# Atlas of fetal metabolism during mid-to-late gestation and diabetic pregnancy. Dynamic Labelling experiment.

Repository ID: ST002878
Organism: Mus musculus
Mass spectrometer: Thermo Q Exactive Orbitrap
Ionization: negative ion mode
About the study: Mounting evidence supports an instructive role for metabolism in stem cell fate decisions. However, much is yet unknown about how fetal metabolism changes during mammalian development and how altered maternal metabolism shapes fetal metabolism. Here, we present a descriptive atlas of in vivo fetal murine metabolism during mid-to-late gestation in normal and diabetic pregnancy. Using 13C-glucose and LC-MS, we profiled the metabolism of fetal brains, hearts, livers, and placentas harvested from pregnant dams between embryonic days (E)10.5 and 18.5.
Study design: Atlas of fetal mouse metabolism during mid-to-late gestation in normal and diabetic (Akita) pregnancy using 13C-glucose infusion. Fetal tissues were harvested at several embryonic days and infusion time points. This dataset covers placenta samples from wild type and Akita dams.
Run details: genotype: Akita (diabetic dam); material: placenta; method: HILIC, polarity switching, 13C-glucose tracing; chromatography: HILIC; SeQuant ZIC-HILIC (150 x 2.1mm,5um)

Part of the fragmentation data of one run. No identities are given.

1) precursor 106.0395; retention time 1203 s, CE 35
64.018 9
65.013 15
79.029 1
106.039 100

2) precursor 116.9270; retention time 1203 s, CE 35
60.992 2
72.968 1
73.028 6
90.008 3
99.924 20
116.927 100

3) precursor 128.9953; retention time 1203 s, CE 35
58.992 67
68.994 57
85.028 8
128.995 100

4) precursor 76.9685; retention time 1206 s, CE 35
58.971 2
59.966 1
59.984 1
76.969 100

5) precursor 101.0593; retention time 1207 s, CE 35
54.970 1
56.994 5
60.992 2
101.059 100

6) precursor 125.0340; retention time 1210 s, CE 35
60.056 10
65.997 21
67.029 35
79.956 16
95.023 14
125.034 100

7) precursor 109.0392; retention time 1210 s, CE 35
53.007 14
53.967 16
58.072 17
65.002 17
67.017 19
68.013 100
83.049 17

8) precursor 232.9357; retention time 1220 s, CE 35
78.999 2
214.927 100

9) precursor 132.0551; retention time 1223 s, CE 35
65.013 54
75.007 21
82.040 28
91.029 74
92.032 28
98.895 20
106.040 100
115.002 39
115.919 78

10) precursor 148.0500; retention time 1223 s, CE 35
52.022 28
65.997 42
106.040 100
107.023 43
122.034 47
128.002 38

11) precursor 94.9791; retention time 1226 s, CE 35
58.970 3
76.968 100
94.979 42

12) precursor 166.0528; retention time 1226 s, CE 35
79.956 35
80.964 2
166.053 100

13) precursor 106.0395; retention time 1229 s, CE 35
52.080 1
53.908 1
64.018 9
65.013 13
79.029 1
106.039 100

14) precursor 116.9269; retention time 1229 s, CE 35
60.992 3
61.090 1
73.028 7
90.008 3
99.007 1
99.924 20
105.143 1
116.927 100

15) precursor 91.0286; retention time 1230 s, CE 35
64.018 3
74.989 73
75.961 8
91.029 100

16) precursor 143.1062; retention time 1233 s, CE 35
81.059 4
99.043 7
113.988 4
116.024 6
143.106 100

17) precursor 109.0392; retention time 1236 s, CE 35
65.016 13
67.029 20
68.013 100
73.930 14

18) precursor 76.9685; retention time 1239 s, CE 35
58.970 3
59.966 1
59.984 1
76.968 100

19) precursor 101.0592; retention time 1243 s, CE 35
56.994 6
60.992 4
73.039 2
101.059 100

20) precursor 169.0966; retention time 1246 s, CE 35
68.013 4
71.012 7
88.936 3
113.948 4
125.096 6
125.928 4
169.097 100

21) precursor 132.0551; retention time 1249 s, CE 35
65.013 41
71.012 31
80.949 30
82.039 28
91.028 67
92.032 32
106.039 100
115.002 64
115.919 85

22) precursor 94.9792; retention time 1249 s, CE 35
58.970 3
76.969 100
94.979 41

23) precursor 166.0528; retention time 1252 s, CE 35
79.956 35
80.964 3
166.053 100

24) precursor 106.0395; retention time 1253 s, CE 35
64.018 7
65.013 14
79.029 1
80.114 1
93.935 1
106.039 100

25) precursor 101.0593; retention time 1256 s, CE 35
50.140 81
59.013 100
65.235 73

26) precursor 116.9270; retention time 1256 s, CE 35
57.913 1
60.992 2
72.968 1
73.028 6
77.882 1
90.008 3
99.008 1
99.924 20
116.927 100

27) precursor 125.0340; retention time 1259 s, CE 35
65.997 17
67.029 36
68.013 13
71.041 12
79.956 10
81.044 12
95.024 12
125.034 100

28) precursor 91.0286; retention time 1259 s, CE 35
64.018 5
65.013 2
71.999 2
74.989 54
75.961 7
91.029 100

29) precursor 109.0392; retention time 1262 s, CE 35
67.029 13
68.013 100
83.012 12
83.048 14

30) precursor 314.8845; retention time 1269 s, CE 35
65.904 2
79.902 2
271.051 3
274.893 12
275.963 3
284.772 3
296.840 4
296.874 89
314.884 100

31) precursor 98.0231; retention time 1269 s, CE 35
50.012 2
57.911 2
62.977 2
98.023 100

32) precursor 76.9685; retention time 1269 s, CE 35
58.970 3
59.966 1
59.984 1
76.969 100

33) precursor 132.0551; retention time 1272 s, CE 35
52.944 23
65.013 75
67.029 34
71.012 30
72.899 21
81.044 29
91.029 72
106.040 100
115.002 46
115.919 91
117.090 28

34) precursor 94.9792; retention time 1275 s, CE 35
58.970 3
76.969 100
94.979 43

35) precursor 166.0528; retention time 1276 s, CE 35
79.956 35
80.964 3
166.053 100

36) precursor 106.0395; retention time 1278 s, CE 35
50.979 1
64.018 8
65.013 14
65.895 1
68.959 1
79.029 1
106.039 100

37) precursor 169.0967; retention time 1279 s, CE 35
59.985 3
71.012 8
122.055 3
125.096 9
150.968 4
169.097 100

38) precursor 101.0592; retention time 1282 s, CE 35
52.058 1
56.994 6
60.992 5
73.039 1
101.059 100

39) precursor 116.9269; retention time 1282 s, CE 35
60.992 2
71.049 1
73.028 8
90.008 3
99.007 1
99.924 23
102.975 1
116.927 100

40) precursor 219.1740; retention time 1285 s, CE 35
60.253 1
64.169 1
219.174 100
